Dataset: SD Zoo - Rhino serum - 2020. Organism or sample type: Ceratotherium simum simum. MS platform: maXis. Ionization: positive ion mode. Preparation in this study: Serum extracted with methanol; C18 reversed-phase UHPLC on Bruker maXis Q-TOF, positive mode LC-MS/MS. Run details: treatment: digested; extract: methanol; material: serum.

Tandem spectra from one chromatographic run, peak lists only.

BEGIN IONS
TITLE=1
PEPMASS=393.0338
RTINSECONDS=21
110.9755 4
138.9705 6
156.9800 100
157.9846 4
158.9756 3
160.9742 3
172.9555 3
174.9901 93
175.9939 4
176.9976 3
190.9634 4
192.9676 2
193.0020 76
194.0039 4
211.0108 13
232.9780 3
235.0256 3
256.9988 5
275.0083 21
276.0159 3
293.0176 12
END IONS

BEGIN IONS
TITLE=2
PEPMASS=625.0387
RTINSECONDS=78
331.9531 1
351.9594 1
393.9714 3
413.9781 2
415.9731 2
455.9886 2
475.9952 3
477.9894 4
540.0061 12
541.0083 1
558.0162 5
622.0283 100
623.0314 19
END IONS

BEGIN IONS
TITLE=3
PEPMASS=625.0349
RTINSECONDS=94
331.9558 2
351.9614 1
393.9718 3
413.9781 2
415.9723 1
455.9870 2
475.9950 3
477.9902 4
540.0077 12
541.0072 2
558.0170 3
622.0289 100
623.0318 18
END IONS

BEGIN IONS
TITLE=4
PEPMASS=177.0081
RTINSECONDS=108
77.0380 19
95.0482 8
98.9747 6
105.0335 100
156.9608 15
174.9756 9
END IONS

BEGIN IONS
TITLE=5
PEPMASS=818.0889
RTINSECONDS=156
197.0684 100
198.0713 16
644.0118 12
644.9940 5
645.0298 5
END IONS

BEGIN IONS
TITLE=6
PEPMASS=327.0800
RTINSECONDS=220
79.0534 1
91.0530 5
107.0484 2
119.0482 2
121.0104 1
131.0603 2
135.0437 2
163.0324 10
164.0400 100
165.0464 28
166.0372 4
253.0781 5
281.0705 1
327.0802 4
END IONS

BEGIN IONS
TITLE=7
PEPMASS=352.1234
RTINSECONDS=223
118.0652 1
130.0638 2
139.0085 2
145.0762 100
146.0755 16
147.0814 2
163.0309 6
165.0481 10
166.0454 2
167.0375 2
171.0551 13
173.0738 2
180.0579 2
188.0825 3
235.1309 2
293.0776 1
END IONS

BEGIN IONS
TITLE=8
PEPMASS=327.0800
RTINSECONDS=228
95.0841 4
106.0664 8
123.0790 5
134.0596 6
137.0554 4
161.0700 28
163.0292 7
164.0400 100
165.0482 29
166.0441 6
189.0915 4
195.0968 4
327.0827 7
END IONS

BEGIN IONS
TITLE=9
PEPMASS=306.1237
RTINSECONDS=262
84.9615 3
130.0658 10
131.0663 3
132.0438 2
133.0777 14
146.0624 3
219.0275 3
245.0946 3
247.1135 18
260.1174 100
261.1213 23
262.1300 6
306.1245 55
END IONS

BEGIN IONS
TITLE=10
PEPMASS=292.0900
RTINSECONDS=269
121.0988 5
130.0646 24
131.0869 6
132.0698 10
136.0249 10
160.0234 13
163.0323 91
164.0373 12
248.1134 5
261.1181 5
276.1090 5
292.0886 100
END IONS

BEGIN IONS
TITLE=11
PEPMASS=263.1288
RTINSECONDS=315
106.0646 3
121.0700 2
147.0784 2
247.0957 11
248.1057 23
249.1066 10
261.1106 2
263.1298 100
END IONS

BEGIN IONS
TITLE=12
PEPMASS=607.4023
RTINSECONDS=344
137.0535 5
279.0887 5
280.2644 8
437.1924 24
438.1953 9
513.1150 5
607.4037 100
END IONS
